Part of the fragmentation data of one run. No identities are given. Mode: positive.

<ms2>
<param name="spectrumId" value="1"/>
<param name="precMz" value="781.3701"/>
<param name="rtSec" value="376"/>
<mz>184.0721 185.0777 575.4988 597.4803 598.4877 621.4828 721.4708 722.4781 745.4833 758.5654 759.5696 760.5720 761.5768 762.5769</mz>
<intensity>999 54 30 62 44 32 86 75 20 433 559 579 344 24</intensity>
</ms2>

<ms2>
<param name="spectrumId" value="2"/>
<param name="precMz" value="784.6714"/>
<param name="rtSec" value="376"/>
<mz>86.0969 124.9990 184.0725 185.0754 186.0769 782.0616 782.5680</mz>
<intensity>16 40 999 421 185 89 26</intensity>
</ms2>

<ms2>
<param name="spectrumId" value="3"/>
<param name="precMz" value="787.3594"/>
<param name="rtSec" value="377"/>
<mz>184.0722 185.0766 186.0770 187.0799 758.5662 782.5679 783.5594 783.5790 784.0522 785.5748</mz>
<intensity>999 483 503 121 236 304 41 42 48 631</intensity>
</ms2>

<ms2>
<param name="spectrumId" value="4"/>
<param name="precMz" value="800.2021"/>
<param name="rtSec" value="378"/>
<mz>184.0721 185.0750 186.0783 758.5665 782.5659 783.5710 784.1431 785.5629 785.5879 786.5782 787.5845 787.6843</mz>
<intensity>133 68 51 173 172 75 12 58 34 649 999 12</intensity>
</ms2>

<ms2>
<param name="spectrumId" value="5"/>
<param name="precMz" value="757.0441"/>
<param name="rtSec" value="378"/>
<mz>125.0005 184.0718 185.0766 478.3373 615.5262 754.1292</mz>
<intensity>26 999 35 16 14 46</intensity>
</ms2>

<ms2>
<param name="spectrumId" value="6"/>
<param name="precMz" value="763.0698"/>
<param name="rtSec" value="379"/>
<mz>124.9988 184.0728 185.0758 186.0770 187.0806 188.0835 497.3359 498.3466 499.3393 579.5359 760.1321 760.5797</mz>
<intensity>36 999 454 460 66 11 12 18 16 12 13 13</intensity>
</ms2>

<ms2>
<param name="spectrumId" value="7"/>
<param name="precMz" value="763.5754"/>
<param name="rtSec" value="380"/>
<mz>184.0730 185.0757 186.0765 187.0800 188.0813 579.5366 623.5018 761.1353 761.5737 763.5838</mz>
<intensity>142 77 84 24 8 23 117 12 78 999</intensity>
</ms2>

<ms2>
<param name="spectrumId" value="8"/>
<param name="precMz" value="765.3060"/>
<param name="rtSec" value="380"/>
<mz>184.0726 579.5341 580.5379 623.5037 624.5065 748.5512 762.5836 763.5853</mz>
<intensity>16 139 251 186 999 15 42 273</intensity>
</ms2>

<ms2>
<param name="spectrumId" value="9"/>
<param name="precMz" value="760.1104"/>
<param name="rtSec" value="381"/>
<mz>86.0976 124.9998 184.0733 184.9607 185.0761 186.0776 497.3422 757.1398 758.1371</mz>
<intensity>26 62 999 14 351 88 12 29 40</intensity>
</ms2>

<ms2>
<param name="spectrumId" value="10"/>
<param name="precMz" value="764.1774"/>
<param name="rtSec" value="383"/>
<mz>184.0735 185.0764 186.0780 579.5343 623.5031 759.5700 760.5758</mz>
<intensity>81 28 12 484 999 23 59</intensity>
</ms2>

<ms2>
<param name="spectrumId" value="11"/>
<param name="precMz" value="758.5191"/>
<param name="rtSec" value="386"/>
<mz>86.0973 124.9996 184.0727 184.8590 184.9590 185.0648 185.1664 186.1053 478.3281 496.3386 502.3264 575.5004 748.5737 756.1395</mz>
<intensity>41 97 999 91 89 80 69 13 20 71 31 29 16 201</intensity>
</ms2>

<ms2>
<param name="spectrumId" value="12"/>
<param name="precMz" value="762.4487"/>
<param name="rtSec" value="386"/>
<mz>124.9996 184.0730 184.9599 185.0757 186.0771 187.0816 478.3250 496.3353 502.3225 575.5034 600.5572 758.5670</mz>
<intensity>49 999 12 133 127 25 13 30 13 18 17 416</intensity>
</ms2>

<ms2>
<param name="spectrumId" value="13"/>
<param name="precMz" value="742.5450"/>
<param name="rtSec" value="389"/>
<mz>184.0722 313.2728 314.2753 599.5017 600.5040 601.5161 740.5195 742.5342</mz>
<intensity>11 43 12 356 39 999 148 726</intensity>
</ms2>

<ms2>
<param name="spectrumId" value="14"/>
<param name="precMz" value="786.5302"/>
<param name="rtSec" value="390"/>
<mz>86.0972 124.9995 184.0729 185.0758 186.0773 760.5734 784.0698</mz>
<intensity>15 36 999 389 162 47 85</intensity>
</ms2>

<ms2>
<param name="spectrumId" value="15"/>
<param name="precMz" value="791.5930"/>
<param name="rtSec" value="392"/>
<mz>124.9996 184.0727 185.0755 550.3254 551.3320 649.5157 650.5209 758.5678 782.5658 784.5816</mz>
<intensity>23 999 90 25 20 113 269 179 67 64</intensity>
</ms2>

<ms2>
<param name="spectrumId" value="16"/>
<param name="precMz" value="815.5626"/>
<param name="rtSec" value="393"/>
<mz>184.0728 478.3272 510.3500 528.3403 552.3430 632.5329 796.5831 808.5812</mz>
<intensity>378 34 11 16 20 10 999 16</intensity>
</ms2>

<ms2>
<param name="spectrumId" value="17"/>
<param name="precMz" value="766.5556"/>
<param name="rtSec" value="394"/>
<mz>184.0733 339.2891 526.3279 625.5179 731.6061 764.1149 766.5634</mz>
<intensity>277 50 8 625 23 11 999</intensity>
</ms2>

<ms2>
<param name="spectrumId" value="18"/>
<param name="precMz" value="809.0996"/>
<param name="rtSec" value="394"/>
<mz>86.0977 124.9996 184.0728 184.8506 184.8645 184.9603 185.0750 496.3376 497.3402 552.3412 625.5172 766.5701 805.9949 806.9940</mz>
<intensity>37 83 999 21 21 46 164 23 11 10 22 16 41 90</intensity>
</ms2>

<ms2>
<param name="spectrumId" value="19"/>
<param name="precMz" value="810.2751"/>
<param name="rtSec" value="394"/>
<mz>86.0973 124.9997 184.0729 185.0757 186.0773 807.9955</mz>
<intensity>17 43 999 266 84 85</intensity>
</ms2>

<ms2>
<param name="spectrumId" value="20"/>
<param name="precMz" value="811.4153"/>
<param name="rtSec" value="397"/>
<mz>124.9998 184.0734 185.0764 186.0775 808.5844 808.9987</mz>
<intensity>31 999 221 46 71 72</intensity>
</ms2>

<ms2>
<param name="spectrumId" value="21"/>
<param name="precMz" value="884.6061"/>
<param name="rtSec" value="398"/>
<mz>184.0725 625.5211 647.4992 771.4930 772.5837 784.5736 797.5824 808.5797 809.5870 810.5779 830.5649 834.5994 835.6046 884.6132</mz>
<intensity>176 32 225 208 38 13 27 30 37 12 999 41 39 819</intensity>
</ms2>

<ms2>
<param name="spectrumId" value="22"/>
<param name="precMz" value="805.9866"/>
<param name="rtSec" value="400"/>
<mz>184.0727 185.0748 623.5003 651.5339 734.5693 747.4915 758.5655 759.5735 760.5746 783.5731 784.5837 785.5847 786.5906 792.5877</mz>
<intensity>999 17 71 35 41 85 33 34 27 17 214 115 31 762</intensity>
</ms2>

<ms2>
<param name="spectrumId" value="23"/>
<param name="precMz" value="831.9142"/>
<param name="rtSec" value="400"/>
<mz>184.0722 185.0754 624.5043 648.5009 649.5125 772.4958 773.5079 773.5870 807.5707 808.5817 809.5867 810.5925 811.6002 812.6044</mz>
<intensity>946 44 42 247 142 245 160 339 999 793 45 209 231 51</intensity>
</ms2>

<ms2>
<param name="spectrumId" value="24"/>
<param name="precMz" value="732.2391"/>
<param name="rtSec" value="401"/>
<mz>124.9986 184.0727 185.0760 591.5222 714.6039 730.2738</mz>
<intensity>22 999 91 21 16 11</intensity>
</ms2>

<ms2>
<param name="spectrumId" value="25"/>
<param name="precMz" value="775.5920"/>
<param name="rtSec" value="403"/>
<mz>184.0726 185.0760 385.2728 386.2772 390.2763 391.2792 634.5253 757.6194 758.5669 760.5846 761.5841 772.5858 773.5854 775.5847</mz>
<intensity>180 38 97 122 55 42 61 182 30 30 24 24 24 999</intensity>
</ms2>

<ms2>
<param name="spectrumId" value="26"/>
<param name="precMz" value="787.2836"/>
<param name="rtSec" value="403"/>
<mz>184.0727 185.0758 186.0768 385.2747 386.2766 390.2763 391.2786 634.5251 760.5863 761.5836 772.5814 773.5845 775.5482 775.5901</mz>
<intensity>999 258 146 71 99 38 36 47 150 77 51 31 290 540</intensity>
</ms2>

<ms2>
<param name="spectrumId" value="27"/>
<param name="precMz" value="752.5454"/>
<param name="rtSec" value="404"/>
<mz>354.2770 609.5222 610.5253 611.5301 748.1336 750.5410 752.5472</mz>
<intensity>16 999 63 420 11 608 528</intensity>
</ms2>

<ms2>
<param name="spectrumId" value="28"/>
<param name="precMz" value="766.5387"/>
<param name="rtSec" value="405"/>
<mz>124.9994 184.0729 313.2727 478.3263 496.3379 504.3474 577.5165 625.5182 760.5798 766.5468</mz>
<intensity>23 380 10 11 18 9 16 886 204 999</intensity>
</ms2>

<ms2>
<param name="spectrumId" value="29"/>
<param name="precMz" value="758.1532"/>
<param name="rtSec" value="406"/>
<mz>124.9996 184.0735 744.5903</mz>
<intensity>15 999 761</intensity>
</ms2>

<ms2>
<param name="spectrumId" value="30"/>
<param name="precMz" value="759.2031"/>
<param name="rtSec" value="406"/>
<mz>124.9992 184.0733 185.0766 744.5892 757.1507 757.6187</mz>
<intensity>16 999 64 55 13 26</intensity>
</ms2>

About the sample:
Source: Mus musculus
Preparation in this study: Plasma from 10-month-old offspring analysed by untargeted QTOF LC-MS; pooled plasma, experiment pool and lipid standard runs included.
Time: 10 months
Material: plasma
Treatment: maternal Western high-fat diet, no BPA
Project: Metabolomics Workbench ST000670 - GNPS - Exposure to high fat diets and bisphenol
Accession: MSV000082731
